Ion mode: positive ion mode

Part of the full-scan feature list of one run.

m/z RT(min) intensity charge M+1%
824.504 4.19 2.0e4 - -
590.947 4.19 1.9e4 - -
597.087 4.19 1.8e4 - -
700.935 4.19 1.8e4 - -
807.686 4.19 1.5e4 - -
600.231 4.20 5.2e4 - -
600.090 4.20 5.2e4 - -
696.438 4.20 4.7e4 2 51
605.815 4.20 4.4e4 - -
599.380 4.20 4.4e4 - -
599.526 4.20 4.4e4 - -
599.668 4.20 4.4e4 - -
696.273 4.20 4.3e4 3 87
697.265 4.20 4.2e4 2 51
599.951 4.20 4.2e4 - -
606.376 4.20 4.2e4 1 45
697.097 4.20 4.2e4 3 74
593.660 4.20 4.0e4 - -
606.665 4.20 3.9e4 - -
600.802 4.20 3.9e4 - -
600.372 4.20 3.8e4 - -
594.650 4.20 3.8e4 - -
703.778 4.20 3.7e4 2 65
594.081 4.20 3.7e4 - -
600.943 4.20 3.5e4 - -
832.118 4.20 3.4e4 - -
824.308 4.20 3.2e4 - -
704.433 4.20 3.0e4 3 90
600.653 4.20 2.9e4 - -
606.807 4.20 2.7e4 - -
824.105 4.20 2.7e4 1 52
832.318 4.20 2.6e4 - -
688.766 4.20 2.5e4 - -
690.589 4.20 2.5e4 3 72
689.436 4.20 2.4e4 - -
601.083 4.20 2.3e4 - -
841.917 4.20 2.2e4 - -
600.520 4.20 2.2e4 - -
704.115 4.20 2.1e4 - -
596.950 4.20 2.1e4 - -
841.123 4.20 2.0e4 1 71
833.309 4.20 1.8e4 - -
705.433 4.20 1.6e4 - -
601.500 4.20 1.6e4 - -
697.600 4.20 1.6e4 3 138
822.910 4.20 1.6e4 - -
609.662 4.20 1.6e4 - -
696.103 4.20 1.4e4 - -
606.523 4.20 4.6e4 - -
612.811 4.20 4.3e4 1 31
612.668 4.20 4.0e4 - -
605.957 4.20 3.8e4 - -
605.670 4.20 3.6e4 - -
611.958 4.20 3.2e4 - -
703.607 4.20 3.1e4 3 93
612.951 4.20 3.0e4 - -
711.116 4.20 2.8e4 2 58
711.775 4.20 2.7e4 3 74
606.238 4.20 2.6e4 - -
840.926 4.20 2.6e4 - -
607.088 4.20 2.5e4 - -
607.229 4.20 2.5e4 - -
613.378 4.20 2.5e4 - -
612.246 4.20 2.3e4 - -
606.103 4.20 2.3e4 - -
849.731 4.20 2.3e4 - -
613.662 4.20 2.2e4 - -
840.723 4.20 2.2e4 1 84
612.525 4.20 2.1e4 - -
613.521 4.20 2.1e4 - -
850.520 4.20 2.0e4 - -
849.526 4.20 1.9e4 - -
712.767 4.20 1.8e4 - -
850.720 4.20 1.7e4 - -
841.523 4.20 1.6e4 - -
700.768 4.20 1.5e4 - -
712.602 4.20 1.5e4 - -
841.325 4.20 1.4e4 - -
710.778 4.20 1.2e4 - -
850.922 4.20 1.2e4 - -
610.377 4.20 1.1e4 - -
609.520 4.20 1.0e4 - -
272.933 4.20 9.5e3 - -
619.100 4.21 3.0e4 - -
618.958 4.21 2.9e4 - -
718.452 4.21 2.7e4 - -
618.392 4.21 2.5e4 - -
619.244 4.21 2.3e4 - -
710.949 4.21 2.3e4 3 99
618.816 4.21 2.2e4 - -
619.665 4.21 2.0e4 - -
718.284 4.21 2.0e4 3 100
619.811 4.21 1.9e4 - -
719.275 4.21 1.9e4 2 49
618.536 4.21 1.9e4 - -
719.110 4.21 1.7e4 3 82
613.096 4.21 1.6e4 - -
615.962 4.21 1.6e4 - -
619.386 4.21 1.6e4 - -
858.333 4.21 1.5e4 - -
